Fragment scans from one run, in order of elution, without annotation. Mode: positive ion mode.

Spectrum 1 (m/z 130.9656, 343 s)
84.9599 100
121.9363 4
130.9657 20

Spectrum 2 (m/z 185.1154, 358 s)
82.9627 9
82.9822 11
83.0847 8
84.9586 22
86.9547 5
98.9877 7
106.9733 17
120.9552 15
121.0054 6
122.9701 100
135.0173 24
136.9845 80
140.8930 17
140.9730 6
141.0917 15
142.9188 6
152.9775 27
153.0261 18
154.9882 31
166.9949 34
167.0461 10
185.1158 51

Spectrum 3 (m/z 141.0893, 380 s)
68.9812 71
79.0147 61
108.9767 32
109.0252 100
122.9506 10

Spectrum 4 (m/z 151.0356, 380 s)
55.9340 4
56.9421 11
60.0001 13
73.0017 15
75.0020 13
78.9854 6
80.9660 23
80.9836 4
84.9576 16
85.9653 8
86.9560 23
88.9996 70
90.9933 17
103.0151 100
104.0153 27
118.9227 19
118.9786 3
119.0110 25
121.0104 40
121.0704 4
133.0244 34

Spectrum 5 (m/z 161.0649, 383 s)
58.0646 13
58.0802 2
84.9596 18
85.0141 6
87.9356 12
104.9265 6
114.9661 10
114.9896 27
115.8490 3
116.9278 5
116.9843 14
128.9531 2
129.0089 100
131.0115 13
133.0217 3
134.9385 5
142.9848 16
143.0012 8
144.9453 14
152.0255 11
161.0674 59

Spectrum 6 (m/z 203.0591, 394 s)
138.9296 10
138.9630 9
145.9439 5
152.9488 9
152.9789 15
166.9644 4
166.9916 5
170.9896 64
171.0393 3
184.9724 5
185.0070 100
185.9915 3
186.9286 20
203.0613 97

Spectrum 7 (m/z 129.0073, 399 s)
55.0534 3
55.9344 4
56.9412 25
56.9636 9
62.9826 12
68.9822 56
72.9382 14
75.0006 11
76.9995 10
80.9932 4
83.0081 17
84.0808 2
84.9599 27
85.0116 14
95.0064 2
97.0039 100
100.9325 7
100.9707 7
107.0128 6
109.0216 29
111.0048 5
116.9278 3

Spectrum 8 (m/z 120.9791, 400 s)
55.9347 8
56.9431 14
59.0067 4
59.0301 6
60.9872 14
64.9775 3
64.9858 3
70.9809 6
72.9866 14
75.0015 11
78.9972 5
82.9628 3
84.9598 62
88.9522 100
88.9818 4
89.0194 4
90.9939 5
93.0122 15
103.0349 7

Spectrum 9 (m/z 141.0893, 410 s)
68.9989 38
76.9278 56
76.9986 30
78.9654 14
78.9854 5
79.0138 100
81.0562 24
82.9610 8
84.9593 16
94.9589 15
96.9271 7
97.9928 21
101.9542 11
109.0210 32
109.0531 14
110.9904 14
123.0000 23

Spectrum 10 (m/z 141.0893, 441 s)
58.9625 16
59.0064 13
76.9278 16
76.9968 5
79.0140 100
80.9443 9
84.9600 30
92.9584 14
93.0418 7
93.9582 10
95.0090 19
96.9272 28
96.9633 3
97.9660 9
109.0235 53
114.0303 6
120.9525 15
122.9473 26
122.9782 5
123.0018 5
123.9391 26

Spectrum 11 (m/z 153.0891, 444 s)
60.9867 5
79.0538 4
84.9590 19
88.9528 100
90.9947 26
93.0126 2
93.0321 7
98.9862 2
102.9463 3
104.9573 7
105.0099 13
109.0155 2
120.9561 8
121.0060 9
122.9697 21
122.9906 5
134.9776 3
135.0172 2

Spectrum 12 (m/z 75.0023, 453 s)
74.5140 3
74.9315 91
74.9447 27
74.9831 34
75.0035 100
75.0451 35
75.0906 1

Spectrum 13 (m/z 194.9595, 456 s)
56.9639 5
67.0551 5
84.9601 100
88.9976 6
116.9292 6
128.9727 11
134.0945 8
135.0949 4
144.9592 5
144.9818 8
145.0035 3
147.0232 10
149.0074 4
160.9313 4
162.9355 8
163.0150 8
169.9136 3
176.8985 6
176.9525 3
177.0146 5
177.0319 4
177.1454 3

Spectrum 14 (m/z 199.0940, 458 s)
84.9603 100
88.9522 10
98.9425 7
120.9527 8
123.1179 9
124.9380 17
134.9411 12
138.9628 30
142.9392 6
148.9484 10
150.9648 11
155.9495 7
162.9357 9
164.9682 5
166.9378 10
166.9591 34
166.9940 15
170.9268 9
173.9389 10
180.9734 11
180.9932 15
199.0948 32

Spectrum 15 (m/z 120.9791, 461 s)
61.0390 4
74.9719 3
76.9944 5
84.9600 20
88.9529 100
89.0174 4
90.9917 3
91.0334 8
93.0124 19
102.9706 46
103.0053 16
103.0368 6
104.9578 7
104.9752 4
111.0223 4
120.9795 37

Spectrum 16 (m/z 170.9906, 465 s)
61.0409 3
69.0702 1
84.9594 5
106.9557 1
120.9994 2
122.9775 4
131.9457 8
133.0264 4
138.9156 5
138.9638 9
139.0121 2
140.9156 6
147.9679 13
152.9440 4
152.9607 5
152.9814 23
153.0311 38
153.1101 2
158.9240 3
170.9921 100

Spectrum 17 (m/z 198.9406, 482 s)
59.0693 6
84.9598 100
86.9551 10
90.9762 15
98.9592 7
102.9514 11
105.0142 8
106.9510 5
112.9188 8
134.8967 17
134.9674 12
135.0227 27
137.0316 7
138.9662 9
148.9589 5
150.9649 26
154.9574 11
166.9422 19
166.9610 21
166.9992 9
180.9750 8
198.9390 4

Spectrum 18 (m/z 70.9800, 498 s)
70.9806 27
71.0492 100
71.0816 1
71.2183 1

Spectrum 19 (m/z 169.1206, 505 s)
60.9385 16
84.9585 21
89.0007 6
91.0553 8
92.9648 13
92.9933 9
103.0147 35
104.9311 9
108.9761 13
118.9190 41
119.0090 100
121.0137 9
124.9676 6
133.0259 25
136.9295 21
136.9519 7
137.0192 9
138.9771 9
139.9901 7
148.1132 16
151.0221 20
169.1171 6

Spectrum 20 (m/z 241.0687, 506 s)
68.9810 88
84.9598 67
86.9618 42
107.0080 62
159.0641 41
162.9007 46
162.9366 41
170.9319 60
176.9069 28
188.9006 53
190.9258 100
190.9407 95
195.0645 28
195.9121 29
204.9271 60
204.9790 38
205.8956 73
209.0168 22
212.9319 58
218.8984 95
222.9858 64
223.9783 36

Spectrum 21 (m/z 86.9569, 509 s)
55.9344 44
56.9425 19
57.9317 23
58.9530 24
59.0085 73
59.0375 4
67.0559 39
68.9820 100

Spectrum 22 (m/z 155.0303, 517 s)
64.9969 6
72.9872 8
73.0638 7
75.0034 6
76.9975 10
78.9860 5
84.9608 19
90.9039 8
90.9518 4
90.9788 12
90.9951 4
92.9925 25
95.0086 100
98.9634 4
106.9540 4
106.9939 4
107.9567 8
122.9289 3
123.0016 21
124.9641 8
127.9386 3
136.9302 3

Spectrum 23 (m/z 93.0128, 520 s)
60.9864 5
62.9892 2
63.0003 2
65.0408 4
68.9803 7
75.0007 6
76.9606 3
78.9593 5
84.9589 20
93.0126 100

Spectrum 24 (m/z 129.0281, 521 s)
72.9351 1
74.9558 6
76.9983 10
84.9605 21
95.0080 7
97.0051 8
97.0588 3
100.9325 7
100.9537 3
101.0072 9
109.0252 8
129.0311 100

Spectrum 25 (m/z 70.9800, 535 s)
56.9659 10
68.9641 48
70.9800 100

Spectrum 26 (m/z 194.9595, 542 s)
84.9603 28
106.0973 2
116.9287 18
130.9672 7
148.9578 11
160.9533 2
162.9672 4
162.9916 72
176.9533 11
177.0317 10
177.0874 6
180.9379 26
194.9632 100

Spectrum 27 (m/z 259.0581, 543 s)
56.9628 33
84.9599 96
109.0640 26
111.0406 88
138.9205 39
140.9146 26
154.8622 33
171.0069 40
181.0505 28
190.9393 45
194.9102 46
194.9375 100
195.0333 54
196.9430 36
198.9417 48
207.0237 49
208.9756 82
212.9348 33
213.0427 50
222.9820 100
223.9108 49
241.0980 36

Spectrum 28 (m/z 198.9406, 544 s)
84.9596 100
89.0139 16
105.0104 10
109.0284 6
120.9528 12
121.0017 6
122.9671 7
124.9378 18
134.9417 2
136.9802 6
138.9608 9
139.0796 4
140.9524 7
148.9523 18
152.9521 8
154.9494 36
166.9587 27
168.9937 6
180.8952 10
181.0099 7
181.0889 3
182.0120 4

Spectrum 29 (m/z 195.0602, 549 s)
84.9588 37
107.0453 17
116.9878 53
121.0983 15
130.9644 3
131.9617 4
148.9554 11
149.0023 25
150.9613 14
162.9165 9
162.9509 2
162.9931 100
167.0100 4
174.9754 14
176.9940 3
177.0300 27
178.8534 2

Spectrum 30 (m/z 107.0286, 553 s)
74.9341 2
75.0693 1
77.0171 25
77.0485 1
91.0317 8
92.9603 12
97.9595 8
107.0278 100

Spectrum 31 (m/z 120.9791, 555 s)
75.0033 3
84.9611 10
86.9546 3
88.9531 100
93.0130 4
101.0099 4
102.9692 9
103.0038 3
103.0368 4
120.9786 12

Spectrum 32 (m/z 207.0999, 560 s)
84.9590 100
125.0215 14
128.9829 46
128.9962 31
132.0097 35
134.9167 23
137.9265 22
142.9656 28
142.9809 51
144.9376 50
153.9115 22
156.9701 58
157.0285 48
159.0454 44
160.9927 28
161.0426 26
162.8777 21
166.9081 89
174.9408 55
188.0090 15
189.8514 15
192.9625 32

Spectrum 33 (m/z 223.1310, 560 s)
144.9815 2
177.0029 5
187.0022 2
190.9098 1
190.9490 2
190.9894 9
204.9575 4
205.0037 3
206.9338 1
223.1307 100

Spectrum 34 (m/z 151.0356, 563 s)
60.9870 8
69.0338 10
73.0038 8
84.9575 25
86.9579 61
86.9927 10
88.9803 5
88.9993 41
90.9021 12
93.0006 17
100.9537 16
101.9332 8
102.0150 10
103.0145 100
105.0677 7
109.9391 18
119.0119 9
133.0245 26
133.0742 7

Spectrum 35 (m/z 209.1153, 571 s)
59.0652 28
84.9581 100
96.9266 34
98.9830 13
100.9476 15
101.0229 14
102.9593 23
126.9684 27
132.9732 15
136.9183 27
146.9605 19
150.9162 35
162.9779 28
164.9423 30
170.9292 16
172.9948 19
175.9285 24
177.0412 27
182.9087 15
190.9436 40
190.9687 13
209.1142 43

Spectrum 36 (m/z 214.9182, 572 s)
91.0560 7
140.9160 3
164.9328 4
182.8948 2
182.9395 12
183.0098 6
186.9120 2
195.0406 1
214.9175 100

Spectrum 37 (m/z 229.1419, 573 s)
56.9643 4
84.9592 34
95.0164 6
106.9812 8
109.1003 14
134.0948 10
149.0025 7
150.9476 9
150.9690 5
152.9172 4
155.0382 14
164.8708 15
165.0585 14
178.8690 8
178.9411 5
178.9747 11
179.0513 9
180.9470 10
183.0716 11
194.0152 7
210.9989 6
229.1418 100

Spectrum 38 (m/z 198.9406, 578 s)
56.9653 4
58.9603 9
64.9769 9
84.9602 100
91.0048 8
94.9801 6
105.0319 18
116.9349 5
120.9546 6
122.9689 9
124.9417 6
136.9857 11
137.0242 7
137.0350 5
138.9627 5
138.9880 3
148.9563 4
150.9645 17
154.9148 10
176.9662 5
180.9159 11
184.8323 5

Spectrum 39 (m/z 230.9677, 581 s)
56.9649 9
74.9311 6
84.9608 100
96.9930 6
105.0342 21
112.8992 21
134.9427 12
150.9622 6
154.9476 6
156.8887 37
166.9292 8
166.9599 10
170.9618 10
173.0421 19
180.9744 24
182.9800 5
183.0139 8
184.0863 12
194.9066 7
198.9400 43
198.9936 13
210.9625 4

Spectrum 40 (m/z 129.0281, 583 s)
56.9443 3
84.9576 5
85.0117 7
96.9366 2
97.0037 37
98.9767 5
100.9322 39
100.9534 9
101.0599 6
109.0246 8
111.0447 6
115.0162 5
129.0304 100

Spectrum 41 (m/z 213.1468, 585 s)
80.0264 6
82.9793 16
84.9602 100
84.9850 2
116.9456 13
121.1230 18
133.0017 9
133.9090 5
134.9445 11
135.0806 7
147.0162 9
148.9555 16
151.9185 18
154.9682 14
162.9367 31
162.9725 7
163.0127 21
174.9313 24
177.0335 61
177.1928 6
182.9140 13
194.9126 7

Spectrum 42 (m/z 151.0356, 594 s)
86.9601 7
101.0071 8
103.0105 2
116.9855 6
118.9654 2
118.9886 22
122.9294 3
132.9579 4
132.9978 4
133.0258 36
151.0358 100

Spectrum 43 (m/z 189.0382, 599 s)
68.9812 34
71.0494 46
82.0644 34
84.9561 16
85.0234 42
90.9858 68
92.9514 50
96.9337 13
114.9183 100
114.9432 20
115.0532 52
125.0004 74
127.0077 39
129.0099 88
141.1544 9
143.0385 69
143.0609 10
144.9283 7
160.9189 40
161.9082 54
161.9234 24
170.9764 7

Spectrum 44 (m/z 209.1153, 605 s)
82.9630 26
84.9583 80
88.9983 30
101.9857 21
130.9437 32
137.9239 22
145.1024 32
146.9365 31
148.9846 28
149.0953 33
152.9648 49
158.9976 30
159.9156 27
161.0367 82
165.0350 48
170.9359 44
172.9545 28
176.9585 22
177.0365 39
190.9437 57
191.0450 23
209.1148 100

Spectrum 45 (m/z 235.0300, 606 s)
58.9580 13
84.9596 23
100.9883 21
117.0690 12
133.1028 13
134.9468 9
143.0192 7
145.9490 16
149.0968 19
159.0503 8
170.9350 22
173.0283 18
187.9498 8
188.9431 20
189.0253 8
192.9426 13
198.9420 18
216.9408 61
216.9708 8
217.0206 100
217.1399 9
232.8665 21

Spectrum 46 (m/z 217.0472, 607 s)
58.9603 29
84.9575 61
115.0764 31
127.0045 49
139.9881 39
142.9243 25
158.9116 45
166.8919 54
166.9974 100
168.9814 31
170.9661 19
178.9094 16
181.0101 33
182.9399 24
184.8847 32
184.9514 35
184.9657 22
185.0297 23
198.9325 39
198.9791 17
200.9792 15
211.0585 20

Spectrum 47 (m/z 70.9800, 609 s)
70.9810 60
71.0132 6
71.0490 100
71.0803 2
71.0920 1
71.1119 6
71.3824 2

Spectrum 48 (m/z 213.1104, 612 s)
83.0196 1
84.9692 2
102.9671 8
148.9553 2
173.9260 6
180.8865 2
180.9504 34
181.0221 1
181.0855 5
181.9620 4
189.9124 4
194.9693 2
195.0403 14
195.0714 5
195.9449 6
197.1028 10
203.7620 2
213.1097 100

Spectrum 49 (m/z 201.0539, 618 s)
56.9397 17
84.9580 28
108.9621 17
109.1019 11
124.9874 4
126.0095 11
126.9368 7
136.9284 100
137.0193 5
138.1198 3
138.9772 5
145.0161 3
152.9948 15
154.9376 32
154.9762 3
157.0542 10
162.9252 6
166.9218 17
168.9359 6
168.9970 12
182.9283 6
183.0065 9

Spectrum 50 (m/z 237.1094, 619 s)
81.0190 33
84.9594 100
140.9848 14
144.9962 19
147.9815 10
158.9918 18
159.9424 44
160.9689 23
170.9419 9
172.9395 38
175.0224 37
175.1099 36
188.9666 12
189.0124 13
190.9375 35
191.0314 41
192.8981 14
201.0385 14
203.8971 15
218.9371 59
219.0957 44
222.9937 19

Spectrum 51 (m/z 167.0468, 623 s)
57.9323 4
58.9402 23
69.0696 5
70.9795 8
75.0068 5
84.9595 100
88.9532 35
95.0483 7
98.9866 6
102.9313 25
102.9819 8
104.0116 6
104.9457 7
105.0080 44
106.9727 4
116.9313 8
120.9531 20
122.0607 11
123.9822 5
135.0230 4
136.9832 21
149.0019 5

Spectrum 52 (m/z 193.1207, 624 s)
84.9573 1
114.9855 2
131.0118 2
160.9577 2
160.9844 5
161.0211 9
170.9577 1
174.9699 2
176.9708 1
179.9261 2
183.9739 2
184.8951 6
193.1190 100

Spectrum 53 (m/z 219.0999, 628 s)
55.0561 15
56.9619 29
84.9592 100
87.0450 30
88.9762 16
114.9893 17
126.9640 10
129.0005 20
138.9791 36
144.9076 27
154.9735 25
166.0764 8
168.9920 68
169.0148 16
171.0002 38
172.8629 13
183.9732 25
187.0035 43
200.9602 33
210.8820 14

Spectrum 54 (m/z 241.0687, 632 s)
148.9569 14
167.0690 13
178.9830 7
181.0438 2
190.9435 11
194.9616 9
199.9218 22
208.9512 37
208.9722 29
209.0194 7
209.0493 19
209.1159 13
209.9642 8
220.8372 3
222.9352 15
222.9615 14
223.0219 6
223.0779 5
223.1360 2
223.9823 4
231.9596 18
241.0677 100

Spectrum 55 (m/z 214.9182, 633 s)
83.0488 6
84.9592 100
88.9772 16
108.9610 14
126.0110 10
136.9332 13
138.9708 7
140.9174 62
143.0481 21
150.9428 9
152.9258 4
158.9257 3
164.9414 10
164.9595 7
169.0500 7
170.9252 27
182.9630 35
196.9317 12
196.9465 21

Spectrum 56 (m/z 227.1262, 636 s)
72.0423 13
84.9599 80
90.9762 27
118.9501 12
129.0260 22
133.0054 9
135.0146 11
137.0219 13
140.9610 15
148.9541 17
150.9176 14
153.0234 58
165.0712 18
176.9573 13
176.9806 13
179.0316 11
189.0226 11
190.9398 10
191.0357 35
195.0927 17
209.0488 100
227.1270 25

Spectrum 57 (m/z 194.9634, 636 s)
67.0034 21
77.9040 7
84.9598 13
116.9835 2
119.0085 10
130.9668 49
160.9573 12
162.9512 4
162.9912 35
163.0415 29
163.0596 13
163.0858 2
163.9740 6
169.9253 17
176.9552 19
176.9990 2
177.0310 65
178.9366 7
178.9644 7
185.8923 6
189.8612 2
194.9655 100

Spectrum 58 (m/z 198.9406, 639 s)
71.0925 2
105.0698 3
134.9593 9
135.9805 7
136.9723 2
152.9802 9
153.0017 2
166.9424 10
166.9624 10
167.0478 24
180.9465 4
180.9736 8
181.0100 14
198.9404 100

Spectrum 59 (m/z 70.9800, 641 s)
70.9573 1
70.9810 33
71.0494 100
71.0916 1

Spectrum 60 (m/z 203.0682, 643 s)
67.0533 25
79.0530 20
83.0215 32
84.9602 23
92.9470 18
100.9918 17
110.9739 7
122.9692 100
125.0543 23
126.9288 10
127.0052 51
136.9831 44
138.9639 15
139.0023 8
145.0150 11
152.9480 29
152.9795 93
159.0508 22
166.9962 21
168.9176 8
170.9951 8
185.9537 19

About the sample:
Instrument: 6545 Q-TOF LC/MS
Run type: blank
Dataset: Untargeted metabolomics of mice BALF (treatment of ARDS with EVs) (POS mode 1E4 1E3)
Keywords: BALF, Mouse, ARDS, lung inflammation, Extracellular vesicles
